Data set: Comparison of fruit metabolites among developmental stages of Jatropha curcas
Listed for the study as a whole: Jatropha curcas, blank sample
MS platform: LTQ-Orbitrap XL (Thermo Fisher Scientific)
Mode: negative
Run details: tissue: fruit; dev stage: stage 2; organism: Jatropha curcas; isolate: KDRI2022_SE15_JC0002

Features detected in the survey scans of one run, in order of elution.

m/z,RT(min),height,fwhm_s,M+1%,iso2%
373.186,24.25,3.3e5,9,17,-
979.569,24.25,1.5e5,9,-,-
722.295,24.25,1.1e5,9,-,-
799.098,24.25,9.6e4,7,-,-
480.024,24.28,3.6e5,11,44,-
1015.043,24.28,2.0e5,12,41,29
419.097,24.28,1.0e5,12,-,-
303.050,24.34,3.7e5,11,23,-
241.144,24.34,2.3e5,9,-,-
396.058,24.34,1.5e5,12,-,-
754.284,24.34,1.3e5,9,-,-
583.107,24.40,4.1e5,11,32,-
673.212,24.43,1.8e5,12,41,-
601.082,24.43,1.0e5,39,45,-
481.134,24.46,5.0e5,11,25,-
435.128,24.46,1.9e5,9,-,-
472.045,24.46,9.9e4,7,38,-
1065.139,24.46,9.7e4,35,55,-
523.238,24.49,4.2e5,9,26,-
377.050,24.49,2.7e5,11,43,-
791.085,24.49,1.6e5,7,-,-
601.227,24.49,1.5e5,9,-,-
649.248,24.49,1.2e5,9,-,-
495.222,24.52,1.9e5,9,-,-
413.144,24.55,1.0e5,7,-,-
1161.087,24.57,5.8e5,21,57,25
580.040,24.57,3.5e5,18,62,-
475.217,24.57,1.1e5,9,-,-
437.053,24.60,5.3e5,11,21,-
1131.077,24.66,2.9e5,19,47,27
279.090,24.66,2.8e5,9,-,-
565.035,24.66,2.5e5,21,52,-
191.035,24.69,3.9e5,12,-,-
219.029,24.69,2.8e5,12,-,-
527.045,24.69,1.7e5,9,-,-
612.128,24.69,1.5e5,11,-,-
371.134,24.69,1.4e5,11,-,-
241.108,24.72,1.3e5,7,-,-
433.113,24.75,7.6e5,9,20,-
279.123,24.75,4.1e5,11,17,-
325.128,24.75,2.9e5,11,-,-
481.219,24.75,2.4e5,21,22,-
581.185,24.75,1.1e5,11,-,-
339.217,24.78,9.2e5,11,19,-
453.055,24.78,6.3e5,9,45,-
397.076,24.78,4.5e5,9,19,-
479.118,24.78,2.4e5,9,-,-
907.118,24.78,1.2e5,9,-,-
181.087,24.78,1.2e5,11,-,-
113.024,24.81,9.0e5,176,-,-
523.238,24.81,3.0e5,9,17,-
347.170,24.81,1.9e5,12,-,-
451.040,24.84,2.7e5,12,53,-
431.097,24.84,2.5e5,11,-,-
555.149,24.84,1.4e5,9,31,-
225.065,24.87,1.4e5,30,-,-
460.045,24.87,9.8e4,11,74,-
180.989,24.90,3.6e5,44,-,-
561.217,24.93,1.3e5,9,-,-
783.496,24.93,1.2e5,7,-,-
673.211,24.93,1.2e5,11,42,-
113.024,25.02,9.2e5,339,-,-
649.249,25.02,1.9e5,11,33,-
437.054,25.04,5.4e5,9,24,-
125.024,25.07,1.8e5,212,-,-
585.123,25.10,1.6e5,14,35,-
473.107,25.13,1.6e5,11,-,-
244.985,25.16,6.5e5,44,-,-
493.227,25.19,4.2e5,12,-,-
227.065,25.19,2.2e5,471,-,-
707.134,25.19,1.1e5,12,86,-
249.032,25.19,1.1e5,11,-,-
162.049,25.25,1.5e5,159,-,-
766.357,25.31,9.6e4,11,-,-
463.253,25.34,9.5e5,11,23,-
266.964,25.34,3.1e5,134,-,-
225.057,25.34,1.6e5,26,-,-
580.596,25.37,1.6e5,28,-,-
525.196,25.37,1.3e5,11,-,-
491.212,25.40,3.3e5,11,24,-
561.290,25.40,1.7e5,9,-,-
1162.200,25.40,1.3e5,28,-,-
395.110,25.43,1.9e5,435,-,-
349.105,25.46,9.8e5,406,-,-
580.094,25.46,2.6e5,32,22,-
511.194,25.46,1.1e5,7,-,-
523.253,25.46,1.0e5,11,-,-
824.326,25.49,1.6e5,9,43,-
515.248,25.52,9.1e5,9,22,-
397.162,25.52,1.9e5,12,20,-
589.100,25.52,1.1e5,30,-,-
187.097,25.60,2.8e5,11,-,-
528.164,25.63,5.4e5,386,24,-
399.024,25.63,3.6e5,386,-,-
645.071,25.66,4.6e5,12,35,-
510.154,25.66,1.1e5,46,-,-
133.014,25.69,2.8e5,507,-,-
167.035,25.69,1.2e5,11,-,-
489.269,25.72,1.8e5,12,31,-
345.170,25.75,6.7e5,11,23,-
463.253,25.75,1.2e5,14,-,-
491.212,25.81,3.5e5,12,25,-
510.217,25.81,1.0e5,16,-,-
601.118,25.84,5.5e5,9,27,-
796.331,25.84,4.7e5,18,41,-
483.199,25.84,3.4e5,16,26,36
667.191,25.84,2.8e5,16,33,72
431.097,25.84,1.8e5,11,32,-
239.128,25.84,1.5e5,11,-,-
505.191,25.84,1.3e5,7,-,-
541.074,25.87,2.7e5,9,-,-
725.066,25.87,2.3e5,9,37,48
487.050,25.87,1.8e5,18,21,-
343.045,25.90,5.3e5,9,-,-
854.206,25.90,4.1e5,9,38,-
483.235,25.90,2.9e5,16,20,-
1057.207,25.90,2.2e5,9,-,-
447.222,25.90,1.6e5,11,29,-
786.145,25.96,2.4e5,9,57,-
411.097,25.99,1.1e5,85,-,-
101.024,26.07,8.1e5,702,-,-
555.222,26.07,1.4e5,9,-,-
463.253,26.10,2.1e5,9,19,-
341.196,26.10,2.0e5,11,25,-
483.199,26.13,3.0e5,14,-,-
796.331,26.16,4.0e5,14,-,-
491.212,26.16,1.5e5,9,-,-
629.077,26.16,1.3e5,12,-,-
343.212,26.19,3.7e5,39,20,-
805.328,26.19,1.2e5,9,67,-
510.217,26.19,1.1e5,14,-,-
447.222,26.22,5.0e5,14,23,-
583.165,26.22,2.4e5,11,31,-
667.191,26.22,2.1e5,14,30,66
485.196,26.22,9.9e4,12,-,-
797.335,26.25,1.6e5,14,24,-
469.228,26.28,3.2e5,9,-,-
385.150,26.28,1.4e5,9,-,-
601.227,26.28,1.0e5,14,40,-
838.378,26.31,1.4e5,9,-,-
341.196,26.37,1.6e5,11,-,-
375.202,26.37,1.4e5,9,-,-
707.134,26.40,6.8e5,11,65,-
461.108,26.40,4.4e5,9,26,-
1415.275,26.40,3.0e5,11,72,33
299.186,26.40,3.0e5,11,13,-
561.290,26.43,1.4e5,11,40,-
772.659,26.49,2.1e5,16,85,-
949.092,26.52,1.2e5,49,-,-
408.986,26.55,1.1e5,11,-,-
618.247,26.55,1.1e5,7,-,-
149.045,26.58,1.9e5,577,-,-
347.113,26.61,3.0e5,9,15,-
387.165,26.63,1.2e5,18,-,-
177.040,26.66,1.9e5,530,-,-
221.962,26.69,3.1e5,403,-,-
401.021,26.69,2.1e5,405,-,-
128.035,26.69,1.5e5,208,-,-
1161.196,26.72,2.7e5,46,60,26
589.100,26.72,1.6e5,23,64,-
1321.646,26.72,1.5e5,386,-,-
1179.207,26.75,2.9e5,35,62,31
580.094,26.75,2.6e5,21,74,-
495.149,26.81,2.1e5,11,23,-
365.136,26.84,5.0e5,11,18,-
447.250,26.84,1.6e5,104,-,-
322.122,26.87,1.3e5,49,-,-
131.035,26.90,2.3e5,704,-,-
570.067,26.96,7.1e5,405,-,-
833.356,26.96,1.4e5,239,-,-
439.934,26.96,1.0e5,106,-,-
225.064,26.99,1.6e5,19,-,-
599.232,27.08,5.7e5,16,35,-
1417.292,27.08,1.8e5,11,80,-
1135.654,27.08,1.0e5,94,-,-
708.142,27.11,3.8e5,9,71,-
773.667,27.16,1.6e5,21,58,-
119.035,27.22,4.3e5,614,-,-
227.128,27.34,8.7e5,11,14,-
209.118,27.34,1.3e5,11,-,-
576.236,27.34,1.2e5,11,-,-
491.284,27.40,4.4e5,9,20,-
461.107,27.40,1.2e5,11,-,-
1418.294,27.40,1.0e5,9,-,-
419.133,27.43,2.3e5,9,-,-
585.232,27.49,1.2e5,9,-,-
253.056,27.58,3.0e5,599,-,-
707.134,27.69,5.3e5,9,69,-
1415.276,27.69,2.7e5,9,92,-
377.136,27.78,3.4e5,9,14,-
962.496,27.78,2.4e5,312,-,-
416.088,27.78,1.1e5,208,-,-
447.259,27.81,8.6e5,14,20,5
1449.790,27.81,2.2e5,398,-,-
225.065,27.81,1.3e5,16,-,-
750.362,27.81,1.1e5,14,47,-
437.230,27.81,1.0e5,12,-,-
429.082,27.84,1.2e5,14,-,-
1322.647,27.84,1.0e5,216,-,-
301.201,27.87,1.3e5,11,-,-
598.279,27.93,1.8e5,11,-,-
572.290,27.93,1.3e5,87,-,-
445.076,27.96,1.1e5,12,26,-
215.032,28.02,3.1e5,249,-,-
384.078,28.02,2.3e5,395,-,-
483.243,28.02,1.8e5,9,-,-
112.985,28.02,1.5e5,224,-,-
637.129,28.02,1.1e5,14,76,-
217.029,28.02,1.1e5,94,-,-
229.144,28.05,3.5e5,23,16,-
341.196,28.05,1.8e5,11,-,-
545.128,28.05,1.3e5,11,33,-
211.133,28.05,1.2e5,19,-,-
589.191,28.08,1.3e5,9,-,-
571.287,28.25,4.5e5,97,-,-
417.175,28.25,1.0e5,9,-,-
327.217,28.28,9.9e4,12,-,-
759.321,28.31,1.4e5,32,-,-
963.499,28.31,1.3e5,134,-,-
325.183,28.31,1.2e5,127,-,-
341.196,28.34,2.4e5,11,19,-
483.243,28.37,5.4e5,9,27,-
657.108,28.37,4.8e5,9,26,-
437.238,28.37,1.2e5,9,-,-
377.136,28.37,1.0e5,9,-,-
613.284,28.40,2.1e5,9,31,-
877.329,28.40,1.4e5,342,-,-
705.637,28.43,9.8e4,16,-,-
638.136,28.52,2.1e5,14,57,-
629.632,28.52,1.8e5,21,-,-
708.141,28.55,3.2e5,12,63,-
1417.289,28.55,1.5e5,12,83,43
1277.280,28.58,2.7e5,14,81,28
465.188,28.58,1.3e5,9,-,-
263.128,28.58,1.2e5,12,-,-
572.064,28.64,1.5e5,121,-,-
225.064,28.66,1.2e5,7,-,-
597.303,28.72,1.0e5,87,-,-
615.151,28.78,1.2e5,19,68,-
876.327,28.81,3.9e5,461,-,-
1320.650,28.81,1.6e5,141,-,-
569.073,28.84,2.8e5,398,-,-
603.243,28.87,9.9e4,12,53,-
441.931,28.93,1.5e5,308,-,-
449.274,28.96,8.8e5,14,23,-
838.303,28.96,3.4e5,7,38,-
439.246,28.96,1.1e5,26,-,-
621.134,28.96,9.8e4,18,-,-
634.148,28.99,1.6e5,9,-,-
666.149,29.05,1.3e5,25,-,-
511.159,29.08,4.8e5,12,21,-
643.238,29.11,1.0e5,9,-,-
598.278,29.14,3.2e5,9,33,-
699.205,29.14,1.0e5,211,-,-
476.277,29.17,6.3e5,56,25,-
571.070,29.17,2.0e5,381,-,-
223.045,29.17,1.9e5,55,-,-
666.651,29.17,1.1e5,14,-,-
463.209,29.19,2.8e5,11,27,-
705.136,29.25,1.0e5,21,70,-
607.251,29.34,2.7e5,9,23,-
639.144,29.46,9.8e4,14,66,-
808.331,29.52,1.1e5,11,48,-
532.230,29.55,2.2e5,7,22,-
341.196,29.55,2.2e5,9,-,-
623.269,29.58,2.7e5,14,31,-
1289.280,29.58,1.0e5,11,67,-
339.180,29.61,9.6e4,11,-,-
1147.690,29.64,2.2e5,452,-,-
208.063,29.64,1.8e5,306,-,-
615.151,29.64,1.6e5,19,55,-
629.131,29.66,5.2e5,15,58,-
705.638,29.66,1.1e5,26,-,-
171.102,29.75,2.7e5,10,-,-
657.447,29.75,1.5e5,8,-,-
488.241,29.78,2.3e5,8,-,-
288.998,29.78,1.5e5,20,-,-
667.157,29.78,1.1e5,21,54,-
463.209,29.81,1.5e5,12,-,-
543.149,29.81,1.1e5,8,-,-
636.641,29.83,1.6e5,17,-,-
708.141,29.86,3.7e5,32,74,-
661.248,29.86,2.1e5,18,-,-
635.131,29.86,1.9e5,13,66,-
1417.291,29.86,1.3e5,22,81,-
645.144,29.89,1.8e5,15,66,-
327.209,29.95,2.8e5,7,-,-
636.139,29.95,1.7e5,12,-,-
229.144,29.97,3.8e5,10,16,-
395.204,29.97,1.5e5,16,-,-
239.128,29.97,1.2e5,13,-,-
328.226,29.97,1.0e5,8,-,-
793.244,29.97,1.0e5,13,49,-
390.212,30.00,1.0e6,13,17,-
507.280,30.00,7.4e5,15,26,-
211.134,30.00,5.0e5,11,14,-
677.422,30.00,2.7e5,10,30,-
1157.542,30.00,2.5e5,13,56,18
551.180,30.00,2.1e5,13,41,-
941.612,30.00,1.7e5,13,65,-
693.396,30.00,1.2e5,6,-,-
425.184,30.00,1.0e5,10,-,-
327.225,30.03,2.5e5,11,-,-
327.205,30.03,1.4e5,11,-,-
327.202,30.03,1.3e5,13,-,-
743.326,30.17,1.5e5,20,49,-
1107.259,30.22,1.1e5,39,-,-
528.164,30.25,3.8e5,399,-,-
215.032,30.31,2.2e5,17,-,-
401.021,30.31,1.6e5,258,-,-
465.224,30.31,1.3e5,11,-,-
661.274,30.31,1.2e5,80,-,-
737.358,30.34,2.5e5,10,40,-
208.054,30.34,1.0e5,26,-,-
629.131,30.40,9.7e5,31,22,-
480.230,30.40,1.3e5,12,-,-
259.061,30.43,2.1e5,10,-,-
277.035,30.43,1.5e5,10,-,-
471.258,30.43,1.3e5,9,-,-
271.060,30.46,1.2e5,17,-,-
621.135,30.46,1.0e5,19,51,-
629.633,30.52,6.2e5,33,-,-
273.076,30.52,1.1e5,10,-,-
759.321,30.54,1.1e5,16,44,-
433.225,30.54,9.7e4,16,-,-
620.126,30.57,3.9e5,28,73,-
623.269,30.57,2.0e5,10,39,-
1241.259,30.60,2.1e5,24,-,-
645.144,30.60,1.8e5,12,55,-
463.209,30.63,2.7e5,21,25,-
1021.444,30.63,1.2e5,21,69,-
435.241,30.66,2.0e5,129,-,-
636.138,30.69,2.1e5,21,73,-
576.292,30.69,1.1e5,12,42,-
1242.262,30.69,1.1e5,26,-,-
237.076,30.72,4.2e5,12,13,-
968.380,30.72,3.5e5,10,52,21
1281.511,30.72,3.4e5,9,67,24
1366.644,30.72,3.1e5,10,70,30
1152.372,30.72,2.6e5,9,62,70
995.399,30.72,1.1e5,10,-,-
591.246,30.75,4.7e5,10,27,-
709.149,30.75,2.2e5,38,93,-
225.064,30.78,1.0e5,17,-,-
653.203,30.80,2.5e5,140,-,-
479.240,30.80,2.0e5,64,-,-
609.266,30.80,1.9e5,10,-,-
782.343,30.83,5.8e5,145,-,-
423.002,30.83,2.3e5,10,30,-
737.358,30.83,1.1e5,9,-,-
613.298,30.86,1.6e5,64,-,-
868.480,30.86,1.0e5,92,-,-
113.024,30.89,6.5e5,209,-,-
1263.560,30.89,1.2e5,115,60,-
534.246,30.92,1.0e5,9,-,-
152.996,30.95,5.0e5,101,-,-
515.204,30.95,9.9e4,15,-,-
913.469,30.98,1.9e5,10,41,-
828.336,30.98,1.4e5,10,38,-
867.477,31.01,1.8e5,105,-,-
542.223,31.01,1.0e5,7,-,-
490.256,31.03,2.6e5,9,-,-
631.237,31.03,1.1e5,12,36,-
783.347,31.06,2.2e5,129,27,-
663.264,31.09,1.0e5,19,52,-
1241.259,31.20,4.4e5,13,67,-
225.065,31.20,1.0e5,13,-,-
630.139,31.26,3.4e5,40,36,-
365.209,31.29,8.2e5,13,20,29
481.243,31.29,5.3e5,10,27,-
392.228,31.29,4.9e5,12,20,-
553.195,31.29,1.2e5,13,-,-
329.224,31.29,1.2e5,18,-,-
895.337,31.29,1.0e5,28,46,-
1261.285,31.31,5.2e5,37,64,32
509.295,31.31,4.4e5,15,26,-
211.134,31.31,2.4e5,13,14,-
229.144,31.31,2.0e5,10,-,-
1159.558,31.31,1.5e5,12,50,-
911.332,31.31,1.1e5,12,36,-
397.220,31.31,1.1e5,20,-,-
943.627,31.31,9.8e4,10,58,-
463.209,31.34,1.2e5,12,-,-
1289.279,31.34,1.2e5,17,59,28
329.242,31.34,1.0e5,13,-,-
630.641,31.42,2.2e5,35,-,-
727.331,31.45,3.4e5,15,49,15
171.102,31.48,1.2e5,10,-,-
375.238,31.48,9.7e4,10,-,-
389.172,31.54,4.2e5,10,15,-
209.118,31.56,2.2e5,12,-,-
273.076,31.56,1.3e5,12,-,-
627.206,31.59,6.3e5,12,30,7
343.212,31.59,1.8e5,15,30,-
227.128,31.62,2.7e5,10,-,-
331.175,31.62,1.6e5,10,-,-
572.064,31.62,1.3e5,312,-,-
583.217,31.65,1.8e5,14,-,-
363.180,31.65,1.8e5,10,-,-
655.201,31.65,1.6e5,59,-,-
